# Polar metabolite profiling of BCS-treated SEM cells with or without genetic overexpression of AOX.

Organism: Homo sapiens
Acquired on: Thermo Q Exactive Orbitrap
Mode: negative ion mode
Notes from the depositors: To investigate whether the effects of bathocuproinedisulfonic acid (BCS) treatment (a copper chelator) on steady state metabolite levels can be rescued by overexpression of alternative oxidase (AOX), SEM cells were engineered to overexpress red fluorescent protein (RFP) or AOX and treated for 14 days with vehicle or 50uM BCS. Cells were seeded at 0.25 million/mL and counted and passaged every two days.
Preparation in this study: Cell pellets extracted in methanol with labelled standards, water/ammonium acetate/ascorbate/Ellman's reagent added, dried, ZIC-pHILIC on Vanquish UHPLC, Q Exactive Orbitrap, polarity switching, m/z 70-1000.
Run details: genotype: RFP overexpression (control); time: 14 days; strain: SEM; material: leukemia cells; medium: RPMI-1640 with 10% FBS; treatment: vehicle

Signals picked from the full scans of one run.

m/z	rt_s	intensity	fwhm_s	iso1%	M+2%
850.614	173	6.1e4	6	-	-
153.979	173	5.7e4	6	-	-
266.013	173	5.7e4	5	-	-
178.985	175	5.3e5	18	-	-
207.995	175	2.1e5	60	-	-
135.002	175	1.8e5	54	-	-
162.993	175	1.6e5	64	-	-
132.012	175	1.6e5	9	-	-
163.062	175	1.3e5	57	-	-
440.955	175	1.1e5	34	-	-
429.022	175	1.1e5	12	-	-
148.984	175	5.8e4	6	-	-
258.171	175	5.4e4	6	-	-
139.076	175	5.4e4	11	-	-
190.054	176	3.0e5	26	-	-
449.970	176	2.4e5	50	-	-
102.002	176	2.1e5	11	-	-
224.986	176	1.7e5	29	-	-
178.925	176	1.2e5	9	-	-
306.966	176	9.9e4	27	-	-
96.977	176	9.1e4	59	-	-
109.041	176	8.9e4	11	-	-
114.020	176	8.7e4	62	-	-
518.932	176	7.1e4	5	-	-
123.056	176	6.8e4	15	-	-
244.946	176	5.7e4	11	-	-
153.992	176	5.4e4	8	-	-
122.007	178	5.1e5	82	-	-
179.992	178	3.8e5	73	-	-
143.071	178	2.6e5	100	-	-
133.087	178	1.1e5	29	-	-
178.051	178	1.0e5	15	-	-
434.070	178	9.1e4	45	-	-
151.998	178	9.1e4	14	-	-
211.134	178	7.1e4	17	-	-
227.129	178	6.4e4	8	-	-
100.040	179	6.6e5	11	-	-
353.049	179	6.3e5	12	19	4
122.002	179	4.5e5	81	-	-
87.009	179	3.4e5	14	-	-
133.994	179	3.0e5	69	-	-
442.932	179	2.4e5	20	17	23
199.982	179	1.7e5	23	-	-
88.004	179	1.2e5	78	-	-
200.002	179	1.0e5	36	-	-
239.140	179	7.8e4	3	-	-
173.018	179	7.8e4	9	-	-
120.994	179	7.8e4	9	-	-
194.987	179	7.6e4	23	-	-
194.006	179	7.1e4	15	-	-
332.992	179	6.2e4	5	-	-
424.963	179	5.9e4	24	-	-
132.987	179	5.9e4	9	-	-
127.004	179	5.4e4	15	-	-
165.019	181	3.5e5	106	-	-
179.056	181	2.5e5	43	-	-
116.035	181	2.3e5	15	-	-
179.003	181	2.1e5	44	-	-
105.019	181	2.1e5	96	-	-
415.007	181	2.1e5	21	-	-
98.025	181	1.8e5	20	-	-
149.042	181	1.6e5	54	-	-
149.002	181	1.3e5	15	-	-
311.915	181	1.1e5	17	-	-
192.012	181	1.0e5	32	-	-
125.900	181	9.2e4	11	-	-
89.027	181	9.0e4	17	-	-
284.956	181	8.8e4	10	-	-
218.985	181	8.6e4	32	-	-
223.071	181	7.5e4	14	-	-
508.946	181	6.6e4	12	-	-
447.037	182	7.2e4	48	-	-
149.994	182	3.0e5	62	-	-
533.992	182	2.2e5	15	33	-
147.030	182	2.0e5	97	-	-
149.009	182	1.2e5	17	-	-
248.080	182	1.0e5	5	-	-
205.832	182	8.2e4	11	-	-
116.934	182	7.2e4	14	-	-
161.046	182	7.0e4	8	-	-
223.134	182	6.1e4	8	-	-
169.123	182	6.1e4	11	-	-
185.987	182	6.0e4	6	-	-
313.913	182	5.8e4	15	-	-
447.022	184	5.4e4	45	-	-
178.929	184	2.3e5	22	-	-
114.936	184	1.5e5	8	-	-
122.033	184	1.3e5	24	-	-
368.966	184	1.2e5	15	30	-
173.082	184	1.0e5	11	-	-
172.142	184	1.0e5	23	-	-
371.017	184	8.4e4	20	-	-
508.892	184	7.9e4	14	-	-
212.835	184	7.6e4	11	-	-
298.003	184	7.5e4	9	-	-
118.030	184	6.7e4	15	-	-
486.924	184	6.5e4	5	-	-
399.943	184	6.4e4	20	-	-
490.881	185	7.8e5	39	-	-
148.988	185	2.9e5	18	-	-
521.991	185	2.0e5	17	-	-
131.035	185	1.5e5	81	-	-
121.983	185	1.4e5	30	-	-
223.980	185	1.3e5	59	-	-
151.005	185	1.1e5	53	-	-
223.798	185	1.0e5	3	-	-
127.040	185	9.2e4	20	-	-
199.134	185	8.8e4	32	-	-
196.867	185	8.7e4	11	-	-
704.883	185	7.3e4	9	-	-
346.872	185	6.0e4	9	-	-
348.870	185	5.6e4	3	-	-
397.947	187	3.7e5	24	-	-
407.002	187	3.3e5	26	33	-
123.902	187	2.4e5	18	-	-
492.876	187	1.7e5	27	-	-
105.936	187	1.1e5	15	-	-
846.592	187	8.3e4	6	-	-
337.906	187	7.8e4	17	-	-
178.974	187	7.4e4	8	-	-
130.931	187	7.3e4	17	-	-
107.934	187	6.9e4	11	-	-
112.988	187	6.8e4	8	-	-
763.566	187	6.1e4	6	-	-
203.835	187	5.6e4	9	-	-
348.978	188	9.5e4	8	-	-
491.883	188	1.9e5	26	-	-
254.067	188	9.8e4	5	-	-
214.833	188	8.8e4	14	-	-
522.853	188	7.9e4	17	-	-
114.019	188	7.2e4	8	-	-
141.056	188	6.4e4	6	-	-
221.155	188	5.9e4	8	-	-
86.025	188	5.7e4	6	-	-
153.092	188	5.7e4	11	-	-
256.046	190	5.9e5	22	16	-
742.955	190	1.1e5	23	-	-
346.981	190	8.6e4	19	-	-
227.129	190	8.3e4	4	-	-
169.098	190	7.7e4	8	-	-
220.147	190	7.7e4	5	-	-
522.995	190	7.6e4	9	-	-
416.010	190	7.0e4	9	-	-
117.056	192	1.0e5	26	-	-
135.045	192	7.8e4	14	-	-
225.981	192	7.0e4	9	-	-
325.166	192	5.5e4	8	-	-
480.891	193	2.5e5	12	-	-
135.945	193	2.3e5	18	-	-
383.966	193	2.2e5	22	-	-
159.103	193	9.2e4	9	-	-
265.163	193	6.8e4	5	-	-
311.295	193	5.7e4	9	-	-
186.114	195	3.3e5	30	-	-
128.035	195	1.9e5	100	-	-
83.014	195	1.6e5	14	-	-
96.977	195	9.6e4	6	-	-
694.894	195	9.4e4	10	-	-
146.025	195	9.3e4	27	-	-
116.080	195	8.2e4	11	-	-
99.045	195	7.4e4	74	-	-
462.992	195	6.9e4	3	-	-
226.181	195	6.3e4	7	-	-
378.988	196	7.2e5	21	16	-
178.984	196	4.7e5	14	-	-
155.108	196	1.1e5	7	-	-
337.980	196	7.0e4	6	-	-
145.087	196	6.1e4	26	-	-
151.001	198	1.0e5	9	-	-
169.008	198	8.9e4	10	-	-
673.915	198	5.6e4	9	-	-
321.965	199	2.9e5	18	-	-
142.963	199	1.2e6	9	-	-
167.994	199	5.0e5	15	-	-
178.999	199	4.5e5	69	-	-
322.981	199	2.8e5	16	-	-
238.072	199	2.4e5	15	-	-
414.919	199	1.8e5	24	-	-
287.997	199	1.3e5	22	-	-
135.971	199	1.2e5	16	-	-
153.988	199	1.2e5	7	-	-
257.030	199	9.6e4	9	-	-
243.160	199	6.3e4	15	-	-
370.930	199	5.9e4	12	-	-
382.973	200	4.8e5	21	-	-
170.009	200	9.2e5	19	-	-
148.988	200	3.0e5	19	-	-
204.981	200	2.7e5	13	-	-
159.066	200	1.7e5	15	-	-
404.930	200	1.2e5	22	-	-
244.026	200	1.0e5	9	-	-
301.995	200	9.2e4	3	-	-
248.080	200	8.2e4	13	-	-
464.893	200	6.8e4	12	-	-
393.988	200	5.6e4	12	-	-
253.217	200	5.6e4	9	-	-
236.105	202	6.4e4	7	-	-
290.979	202	4.4e5	18	16	-
204.977	202	1.5e5	10	-	-
148.946	202	1.4e5	16	-	-
